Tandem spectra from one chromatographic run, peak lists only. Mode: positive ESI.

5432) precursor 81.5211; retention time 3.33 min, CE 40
ProductMz = 53.0391, 62.0243, 71.0295, 79.0546
RA = 2, 46, 100, 8

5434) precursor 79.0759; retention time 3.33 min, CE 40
ProductMz = 53.0028, 53.0391, 56.9652, 60.9867, 61.0114, 63.9983, 77.0390
RA = 18, 100, 16, 7, 11, 27, 14

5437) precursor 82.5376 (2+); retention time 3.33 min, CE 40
ProductMz = 55.0548, 62.0243, 62.5250, 63.0229, 71.0295, 71.5302, 72.0283, 80.0349, 82.5375, 100.0246, 101.0256
RA = 14, 45, 7, 5, 100, 19, 13, 4, 2, 12, 2

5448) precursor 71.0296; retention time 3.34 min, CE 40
ProductMz = 53.0028, 54.9512, 55.0548, 57.0579, 62.0246, 62.5253, 63.0233, 63.4304, 71.0296
RA = 6, 4, 54, 19, 30, 8, 6, 4, 100

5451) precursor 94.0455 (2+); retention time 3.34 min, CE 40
ProductMz = 62.0243, 62.5249, 63.0229, 71.0295, 71.5302, 72.0282, 80.0348, 82.0141, 100.0247
RA = 50, 9, 7, 100, 18, 14, 3, 9, 7

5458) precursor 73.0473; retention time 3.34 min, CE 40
ProductMz = 55.0549, 56.0503, 56.0587, 57.0341, 61.0110, 62.0243, 62.5254, 62.9900, 71.0296, 71.5304, 73.0472
RA = 25, 4, 3, 2, 7, 35, 5, 2, 100, 14, 40

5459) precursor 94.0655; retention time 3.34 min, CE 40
ProductMz = 62.0243, 63.0230, 71.0295, 72.0282, 80.0348, 82.0141, 94.0653
RA = 50, 6, 100, 14, 3, 9, 8

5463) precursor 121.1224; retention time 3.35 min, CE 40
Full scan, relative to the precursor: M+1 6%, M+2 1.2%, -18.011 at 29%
ProductMz = 65.0388, 79.0547, 91.0548, 93.0702, 98.0217, 103.0547, 104.0577, 105.0705, 107.0728
RA = 71, 44, 51, 88, 35, 37, 100, 74, 48

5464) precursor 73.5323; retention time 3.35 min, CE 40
ProductMz = 55.0548, 56.0499, 57.0341, 61.0111, 62.0243, 62.5252, 62.9906, 63.0232, 71.0296, 71.5303, 72.0283
RA = 18, 6, 3, 10, 35, 7, 3, 4, 100, 17, 11

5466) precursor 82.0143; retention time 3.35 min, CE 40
ProductMz = 55.0548, 62.0243, 71.0296, 80.0347, 82.0142
RA = 11, 54, 100, 3, 15

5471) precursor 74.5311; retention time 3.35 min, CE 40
ProductMz = 56.0501, 56.9655, 57.0341, 58.0293, 62.5249, 63.0234, 71.0294, 71.5302, 72.0283
RA = 24, 8, 33, 16, 49, 35, 15, 100, 90

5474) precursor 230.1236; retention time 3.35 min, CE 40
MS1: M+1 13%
ProductMz = 68.9827, 70.0658, 72.0818, 86.9931, 105.0035, 128.0197, 147.0508, 212.1098, 230.1249
RA = 75, 50, 56, 100, 89, 66, 78, 61, 42

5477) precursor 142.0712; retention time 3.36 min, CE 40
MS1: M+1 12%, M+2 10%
ProductMz = 55.0550, 56.9426, 58.0660, 58.9982, 59.9993, 60.9513, 72.9377, 77.0088, 82.0143, 88.9933, 97.9704, 100.0242, 101.9764, 113.9638, 117.0401, 118.9919, 119.9880
RA = 19, 68, 31, 87, 17, 20, 28, 19, 32, 13, 16, 53, 15, 100, 51, 12, 56

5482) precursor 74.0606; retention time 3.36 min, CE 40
ProductMz = 56.0501, 57.0341, 62.0244, 62.5252, 63.0232, 71.0295, 71.5302, 72.0283, 74.0605
RA = 3, 4, 26, 5, 3, 66, 13, 11, 100

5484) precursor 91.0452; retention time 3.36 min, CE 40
ProductMz = 56.9652, 62.0243, 65.0394, 70.9978, 71.0294, 72.9375, 73.0472, 74.0468, 79.0183, 82.0142
RA = 47, 8, 27, 4, 17, 10, 100, 5, 5, 26

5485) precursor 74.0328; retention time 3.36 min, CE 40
ProductMz = 56.0501, 57.0343, 58.0294, 62.0243, 62.5248, 63.0234, 71.0296, 71.5301, 72.0282
RA = 8, 6, 3, 40, 6, 6, 100, 18, 16

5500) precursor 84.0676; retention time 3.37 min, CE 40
ProductMz = 53.0030, 55.0550, 56.0501, 56.0583, 56.9656, 63.0230, 72.0283, 81.0338
RA = 5, 3, 5, 5, 3, 42, 100, 5

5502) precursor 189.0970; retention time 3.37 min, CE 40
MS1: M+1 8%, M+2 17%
ProductMz = 58.9953, 68.9826, 69.9834, 86.0969, 86.9930, 87.9940, 88.9906, 105.0034, 106.0045, 123.0142, 128.0189, 129.0393, 147.0246, 147.0496, 148.0513, 165.0614, 173.0631
RA = 4, 43, 6, 5, 100, 13, 2, 95, 11, 7, 2, 3, 2, 38, 7, 7, 5

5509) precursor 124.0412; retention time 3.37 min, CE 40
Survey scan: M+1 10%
ProductMz = 83.0147, 84.0121, 96.0429, 97.0946, 101.0252, 102.0219, 106.0731, 107.0799, 124.0405
RA = 27, 33, 23, 19, 57, 66, 64, 60, 100

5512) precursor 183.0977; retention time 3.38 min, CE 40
ProductMz = 53.0392, 56.9426, 72.9378, 77.0389, 95.0495, 97.9687, 100.0249, 105.0336, 106.0367, 113.9638, 131.9743, 141.9582, 159.9694
RA = 3, 6, 3, 6, 4, 6, 3, 100, 6, 23, 3, 7, 3

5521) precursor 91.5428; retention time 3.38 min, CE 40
ProductMz = 56.9654, 62.0237, 65.0394, 65.0456, 66.0219, 71.0291, 72.9371, 73.0473, 75.0264, 80.0362, 82.0140
RA = 10, 8, 26, 6, 5, 16, 11, 100, 7, 6, 28

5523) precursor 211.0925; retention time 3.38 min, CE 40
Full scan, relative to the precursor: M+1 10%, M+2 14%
ProductMz = 68.9824, 70.0653, 86.9927, 105.0030, 110.0081, 128.0191, 147.0494
RA = 75, 47, 84, 56, 33, 100, 66

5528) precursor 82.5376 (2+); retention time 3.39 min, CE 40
ProductMz = 55.0548, 62.0243, 62.5250, 63.0231, 71.0296, 71.5302, 72.0283, 80.0348, 82.5375, 100.0246
RA = 15, 52, 9, 6, 100, 19, 14, 3, 2, 13

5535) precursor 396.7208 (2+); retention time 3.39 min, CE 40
ProductMz = 60.0449, 70.0657, 71.5672, 80.1377, 80.2674, 86.0969, 87.0554, 115.0866, 120.0808, 128.1060, 155.0798, 166.0860, 172.1082, 173.1286, 174.1323, 177.1026, 183.1219, 201.1220, 223.1072, 303.0434, 317.0522, 396.7214, 592.3173
RA = 23, 36, 7, 8, 7, 68, 13, 18, 61, 8, 11, 22, 16, 100, 9, 8, 10, 17, 22, 11, 7, 15, 16

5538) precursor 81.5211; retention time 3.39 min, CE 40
ProductMz = 53.0391, 62.0243, 71.0296, 79.0546
RA = 2, 53, 100, 8

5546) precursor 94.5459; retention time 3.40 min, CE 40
ProductMz = 62.0243, 63.0230, 67.0546, 71.0295, 72.0283, 80.0348, 82.0141
RA = 45, 7, 2, 100, 19, 4, 9

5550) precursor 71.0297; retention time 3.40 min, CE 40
ProductMz = 53.0028, 55.0547, 57.0580, 62.0243, 71.0296
RA = 7, 56, 13, 36, 100

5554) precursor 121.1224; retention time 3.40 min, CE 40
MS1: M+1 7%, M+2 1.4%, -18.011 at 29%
ProductMz = 65.0390, 79.0546, 91.0548, 93.0710, 103.0549, 104.0573, 105.0694, 107.0729
RA = 52, 35, 47, 62, 34, 100, 44, 32

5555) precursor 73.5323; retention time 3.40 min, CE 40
ProductMz = 55.0548, 56.0501, 56.0580, 57.0344, 61.0112, 62.0243, 62.5252, 63.0234, 71.0296, 71.5302, 72.0282
RA = 19, 4, 2, 2, 7, 48, 6, 5, 100, 16, 12

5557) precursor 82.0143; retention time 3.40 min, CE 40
ProductMz = 55.0548, 62.0243, 71.0296, 80.0348, 82.0142
RA = 11, 54, 100, 3, 14

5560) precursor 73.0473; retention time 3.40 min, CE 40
ProductMz = 55.0549, 56.0500, 61.0110, 62.0244, 62.5255, 62.9903, 71.0296, 71.5304, 73.0473
RA = 20, 5, 8, 38, 6, 3, 100, 12, 38

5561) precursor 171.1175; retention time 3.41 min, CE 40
ProductMz = 67.0549, 68.9826, 69.0702, 69.9835, 70.9801, 72.0451, 82.0144, 83.0151, 84.0118, 86.9930, 87.9939, 88.9904, 100.0246, 101.0256, 102.0224, 105.0033, 106.0043, 107.0007, 109.1007, 110.0085, 111.0099, 112.0062, 124.0142, 124.1058, 125.0113, 125.1121, 126.1157, 128.0190, 129.0202, 130.0167, 130.0393, 148.0263, 148.0504, 149.0476, 167.0597, 171.1170
RA = 5, 25, 3, 53, 48, 3, 5, 13, 16, 37, 72, 73, 5, 11, 9, 26, 60, 53, 4, 3, 17, 16, 4, 18, 3, 100, 7, 10, 46, 44, 4, 4, 20, 15, 3, 5

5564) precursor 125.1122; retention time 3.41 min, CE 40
ProductMz = 84.0115, 84.9601, 98.1012, 102.0219, 102.9697, 106.0725, 107.0790, 108.0442, 125.1125
RA = 8, 60, 4, 10, 4, 19, 12, 9, 100

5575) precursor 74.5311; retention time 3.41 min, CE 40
ProductMz = 52.5935, 56.0501, 56.9653, 57.0341, 58.0295, 62.5247, 63.0228, 71.0296, 71.5303, 72.0284
RA = 7, 28, 10, 31, 10, 30, 32, 14, 100, 88

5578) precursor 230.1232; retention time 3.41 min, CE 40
ProductMz = 68.9828, 72.0813, 84.9604, 86.9931, 90.8900, 105.0035, 128.0194, 137.8802, 147.0499
RA = 52, 28, 33, 100, 25, 67, 57, 23, 86

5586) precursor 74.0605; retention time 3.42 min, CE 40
ProductMz = 56.0499, 57.0340, 62.0243, 62.5251, 63.0232, 71.0296, 71.5302, 72.0282, 74.0605
RA = 5, 4, 27, 3, 4, 70, 14, 10, 100

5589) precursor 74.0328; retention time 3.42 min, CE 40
ProductMz = 56.0501, 57.0340, 58.0291, 62.0243, 62.5251, 63.0232, 71.0296, 71.5302, 72.0280
RA = 5, 6, 3, 44, 5, 6, 100, 16, 14

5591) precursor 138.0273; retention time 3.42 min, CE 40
ProductMz = 69.0337, 111.0385, 115.0115, 120.0374
RA = 100, 65, 36, 57

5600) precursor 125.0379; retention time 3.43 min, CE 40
ProductMz = 66.8888, 84.0118, 84.9601, 97.0959, 102.0225, 106.0734, 107.0796, 108.0451, 108.0844
RA = 6, 14, 100, 7, 19, 25, 26, 15, 8

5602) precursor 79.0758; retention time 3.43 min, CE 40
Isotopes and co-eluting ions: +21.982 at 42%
ProductMz = 53.0027, 53.0391, 56.9656, 61.0112, 63.9982, 77.0389
RA = 22, 100, 11, 9, 27, 20

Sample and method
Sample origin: Homo sapiens
MS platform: Thermo Orbitrap Exploris 120
Run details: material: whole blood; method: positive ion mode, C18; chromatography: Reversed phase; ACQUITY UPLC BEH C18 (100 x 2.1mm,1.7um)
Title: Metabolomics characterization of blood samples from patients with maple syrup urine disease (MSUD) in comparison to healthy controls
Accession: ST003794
